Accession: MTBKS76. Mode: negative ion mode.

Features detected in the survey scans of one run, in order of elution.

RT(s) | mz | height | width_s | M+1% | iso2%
1683 | 661.385 | 1.1e3 | 47 | - | -
1685 | 222.956 | 3.2e3 | 209 | - | -
1685 | 709.071 | 1.8e3 | 38 | - | -
1685 | 603.067 | 1.5e3 | 18 | - | -
1685 | 152.288 | 1.3e3 | 12 | - | -
1687 | 609.172 | 3.1e3 | 12 | - | -
1688 | 996.342 | 5.7e3 | 27 | 66 | -
1688 | 1110.543 | 1.4e3 | 19 | - | -
1690 | 1026.351 | 4.1e3 | 24 | - | -
1690 | 219.966 | 2.4e3 | 100 | - | -
1690 | 559.208 | 1.8e3 | 17 | - | -
1690 | 609.076 | 1.2e3 | 42 | - | -
1692 | 1074.311 | 1.5e4 | 13 | 64 | 27
1692 | 725.258 | 3.7e3 | 13 | 32 | -
1692 | 824.115 | 3.5e3 | 11 | - | -
1692 | 242.944 | 2.6e3 | 21 | - | -
1692 | 725.279 | 2.6e3 | 13 | 38 | -
1692 | 396.595 | 2.3e3 | 11 | - | -
1692 | 1030.273 | 2.3e3 | 7 | - | -
1692 | 472.588 | 2.2e3 | 11 | - | -
1692 | 725.291 | 1.6e3 | 13 | - | -
1692 | 725.341 | 1.3e3 | 13 | - | -
1694 | 805.124 | 1.4e4 | 11 | 33 | 92
1694 | 907.180 | 1.1e4 | 11 | 28 | -
1694 | 257.070 | 1.1e4 | 11 | 28 | -
1694 | 861.174 | 9.1e3 | 11 | 40 | -
1694 | 829.162 | 8.8e3 | 11 | 22 | -
1694 | 1013.157 | 8.2e3 | 11 | 45 | 64
1694 | 815.229 | 7.0e3 | 11 | - | -
1694 | 788.194 | 6.0e3 | 11 | - | -
1694 | 923.145 | 5.9e3 | 13 | - | -
1694 | 759.190 | 5.7e3 | 11 | - | -
1694 | 747.179 | 5.3e3 | 11 | - | -
1694 | 772.173 | 4.6e3 | 13 | - | -
1694 | 862.378 | 4.5e3 | 11 | 57 | -
1694 | 833.122 | 3.8e3 | 9 | - | -
1694 | 825.121 | 3.7e3 | 13 | - | -
1694 | 419.598 | 3.7e3 | 11 | - | -
1694 | 823.167 | 3.6e3 | 11 | 50 | -
1694 | 181.301 | 3.3e3 | 13 | - | -
1694 | 783.156 | 3.2e3 | 11 | - | -
1694 | 815.168 | 3.0e3 | 11 | - | -
1694 | 809.155 | 3.0e3 | 11 | - | -
1694 | 929.163 | 3.0e3 | 9 | - | -
1694 | 380.589 | 2.3e3 | 7 | - | -
1694 | 284.033 | 2.2e3 | 13 | - | -
1694 | 904.352 | 2.2e3 | 15 | - | -
1694 | 314.950 | 1.8e3 | 130 | - | -
1694 | 174.956 | 1.8e3 | 137 | - | -
1694 | 787.120 | 1.5e3 | 17 | - | -
1694 | 718.303 | 1.4e3 | 13 | - | -
1696 | 578.147 | 1.4e4 | 21 | 30 | -
1696 | 162.954 | 4.2e3 | 48 | - | -
1696 | 967.150 | 3.2e3 | 13 | - | -
1696 | 969.151 | 2.3e3 | 9 | - | -
1696 | 725.107 | 1.6e3 | 9 | - | -
1696 | 725.317 | 1.5e3 | 11 | - | -
1698 | 1094.547 | 3.4e3 | 27 | - | -
1698 | 600.129 | 2.2e3 | 23 | - | -
1700 | 846.215 | 8.2e3 | 10 | 41 | -
1700 | 665.173 | 5.3e3 | 15 | - | -
1700 | 741.191 | 3.3e3 | 17 | - | -
1700 | 411.130 | 2.6e3 | 21 | - | -
1700 | 109.481 | 1.3e3 | 41 | - | -
1700 | 834.368 | 1.1e3 | 8 | - | -
1702 | 966.331 | 3.7e3 | 17 | - | -
1702 | 222.956 | 3.1e3 | 21 | - | -
1704 | 760.828 | 3.1e3 | 21 | 74 | -
1704 | 304.113 | 2.2e3 | 1046 | - | -
1704 | 356.934 | 1.8e3 | 8 | - | -
1704 | 1042.650 | 1.4e3 | 8 | - | -
1706 | 649.369 | 1.8e3 | 12 | - | -
1708 | 755.208 | 3.7e3 | 10 | - | -
1709 | 152.288 | 8.5e3 | 9 | - | -
1709 | 565.194 | 2.4e3 | 10 | - | -
1711 | 745.124 | 1.5e4 | 23 | - | -
1711 | 967.096 | 3.0e3 | 7 | - | -
1713 | 1026.248 | 1.0e4 | 23 | - | -
1713 | 859.118 | 3.6e3 | 11 | - | -
1714 | 610.116 | 9.9e3 | 11 | - | -
1714 | 609.067 | 8.6e3 | 18 | - | -
1716 | 693.099 | 1.5e4 | 14 | - | -
1716 | 653.112 | 1.4e4 | 16 | - | -
1716 | 609.215 | 1.3e4 | 13 | - | -
1716 | 667.107 | 1.3e4 | 21 | - | -
1716 | 959.712 | 1.1e4 | 13 | - | -
1716 | 933.202 | 1.1e4 | 9 | 119 | -
1716 | 609.242 | 8.0e3 | 13 | - | -
1716 | 679.112 | 7.3e3 | 13 | - | -
1716 | 609.041 | 4.4e3 | 20 | - | -
1717 | 1237.796 | 1.2e4 | 9 | 150 | -
1717 | 241.050 | 1.0e4 | 19 | - | -
1717 | 1223.546 | 8.4e3 | 8 | - | -
1717 | 609.908 | 7.4e3 | 8 | - | -
1717 | 719.072 | 6.5e3 | 16 | - | -
1717 | 807.099 | 5.9e3 | 23 | - | -
1719 | 609.206 | 1.5e4 | 18 | 47 | -
1719 | 609.094 | 1.4e4 | 14 | 36 | -
1719 | 610.184 | 1.4e4 | 11 | - | -
1719 | 941.183 | 1.1e4 | 8 | - | -
1719 | 414.561 | 1.0e4 | 14 | - | -
1719 | 956.202 | 8.6e3 | 8 | - | -
1719 | 1217.293 | 7.8e3 | 6 | 95 | -
1719 | 609.259 | 7.4e3 | 13 | - | -
1719 | 671.071 | 7.2e3 | 14 | - | -
1719 | 609.029 | 6.2e3 | 16 | - | -
1720 | 338.569 | 1.2e4 | 18 | - | -
1720 | 647.097 | 4.7e3 | 18 | - | -
1722 | 707.113 | 1.1e4 | 19 | - | -
1722 | 990.287 | 1.0e4 | 18 | - | -
1722 | 714.116 | 8.0e3 | 7 | - | -
1722 | 653.138 | 7.5e3 | 14 | - | -
1722 | 740.110 | 7.2e3 | 5 | - | -
1725 | 947.451 | 6.4e3 | 7 | - | -
1725 | 859.117 | 5.8e3 | 7 | - | -
1727 | 760.826 | 7.9e3 | 10 | 92 | -
1727 | 627.193 | 5.1e3 | 6 | - | -
1727 | 959.079 | 2.0e3 | 6 | - | -
1729 | 160.957 | 6.8e3 | 101 | - | -
1733 | 755.207 | 2.9e3 | 14 | - | -
1733 | 1162.532 | 2.7e3 | 11 | - | -
1733 | 329.700 | 1.5e3 | 144 | - | -
1733 | 429.178 | 1.2e3 | 10 | - | -
1736 | 302.234 | 1.9e3 | 13 | - | -
1736 | 310.931 | 1.1e3 | 142 | - | -
1738 | 407.193 | 1.3e3 | 13 | - | -
1741 | 546.049 | 1.2e3 | 144 | - | -
1744 | 942.294 | 1.1e3 | 10 | - | -
1749 | 416.091 | 1.3e4 | 154 | - | -
1749 | 391.198 | 4.1e3 | 22 | 18 | -
1749 | 460.914 | 3.0e3 | 146 | - | -
1749 | 449.110 | 1.5e3 | 19 | - | -
1752 | 484.078 | 3.1e3 | 150 | - | -
1752 | 356.935 | 2.5e3 | 344 | - | -
1752 | 464.909 | 1.8e3 | 144 | - | -
1752 | 567.268 | 1.6e3 | 14 | 31 | -
1752 | 453.154 | 1.1e3 | 17 | - | -
1755 | 485.165 | 7.7e3 | 20 | 26 | -
1755 | 943.319 | 6.0e3 | 154 | 37 | -
1755 | 637.149 | 5.8e3 | 17 | 20 | 57
1755 | 766.289 | 2.6e3 | 17 | - | -
1755 | 659.130 | 2.2e3 | 17 | 20 | 59
1755 | 419.193 | 2.1e3 | 20 | - | -
1755 | 553.153 | 2.0e3 | 20 | - | -
1755 | 827.229 | 1.9e3 | 25 | 24 | -
1755 | 174.052 | 1.6e3 | 127 | - | -
1755 | 547.136 | 1.4e3 | 22 | - | -
1755 | 224.763 | 1.2e3 | 104 | - | -
1755 | 331.177 | 1.2e3 | 17 | - | -
1755 | 1178.439 | 9.9e2 | 45 | - | -
1758 | 471.188 | 1.2e4 | 38 | 24 | -
1758 | 647.149 | 1.1e3 | 14 | - | -
1758 | 513.166 | 9.9e2 | 14 | - | -
1760 | 613.237 | 7.0e3 | 23 | 23 | -
1760 | 465.272 | 1.1e3 | 17 | - | -
1763 | 1049.296 | 2.5e3 | 109 | - | -
1763 | 1042.648 | 1.9e3 | 108 | - | -
1763 | 384.080 | 1.3e3 | 144 | - | -
1766 | 314.951 | 1.5e3 | 144 | - | -
1766 | 302.234 | 9.9e2 | 21 | - | -
1772 | 833.363 | 3.1e3 | 150 | - | -
1772 | 444.091 | 2.3e3 | 150 | - | -
1772 | 406.062 | 1.1e3 | 123 | - | -
1772 | 180.973 | 1.1e3 | 29 | - | -
1772 | 572.066 | 1.0e3 | 48 | - | -
1775 | 568.074 | 6.6e3 | 150 | 28 | 65
1775 | 590.055 | 4.0e3 | 150 | - | -
1775 | 987.305 | 3.7e3 | 11 | 43 | -
1775 | 545.262 | 3.5e3 | 17 | 30 | -
1775 | 533.189 | 3.5e3 | 17 | 25 | -
1775 | 433.115 | 3.0e3 | 21 | - | -
1775 | 539.176 | 2.3e3 | 38 | - | -
1775 | 291.145 | 2.1e3 | 21 | - | -
1775 | 661.302 | 1.9e3 | 11 | - | -
1775 | 425.183 | 1.9e3 | 21 | - | -
1775 | 1277.608 | 1.8e3 | 11 | - | -
1775 | 335.135 | 1.1e3 | 18 | - | -
1778 | 349.106 | 5.6e3 | 152 | - | -
1778 | 645.154 | 1.6e3 | 38 | - | -
1778 | 530.899 | 1.0e3 | 142 | - | -
1781 | 933.236 | 5.1e3 | 17 | 41 | -
1781 | 908.252 | 4.8e3 | 14 | 53 | 18
1781 | 462.912 | 3.7e3 | 152 | - | -
1781 | 350.099 | 1.7e3 | 146 | - | -
1781 | 416.908 | 1.6e3 | 144 | - | -
1781 | 797.218 | 1.2e3 | 12 | - | -
1781 | 109.481 | 1.1e3 | 21 | - | -
1784 | 827.229 | 1.4e4 | 14 | 37 | 11
1784 | 286.950 | 1.2e4 | 154 | - | -
1784 | 348.921 | 3.7e3 | 150 | 13 | -
1784 | 395.193 | 1.8e3 | 14 | - | -
1787 | 478.061 | 2.5e3 | 150 | - | -
1787 | 322.124 | 1.3e3 | 144 | - | -
1787 | 1365.986 | 1.2e3 | 42 | - | -
1790 | 1382.594 | 1.2e4 | 10 | 57 | 28
1790 | 766.782 | 9.1e3 | 13 | 58 | -
1790 | 713.793 | 7.2e3 | 13 | 72 | -
1790 | 741.312 | 5.9e3 | 16 | 36 | -
1790 | 674.785 | 5.2e3 | 13 | 57 | -
1790 | 354.938 | 4.1e3 | 146 | - | -
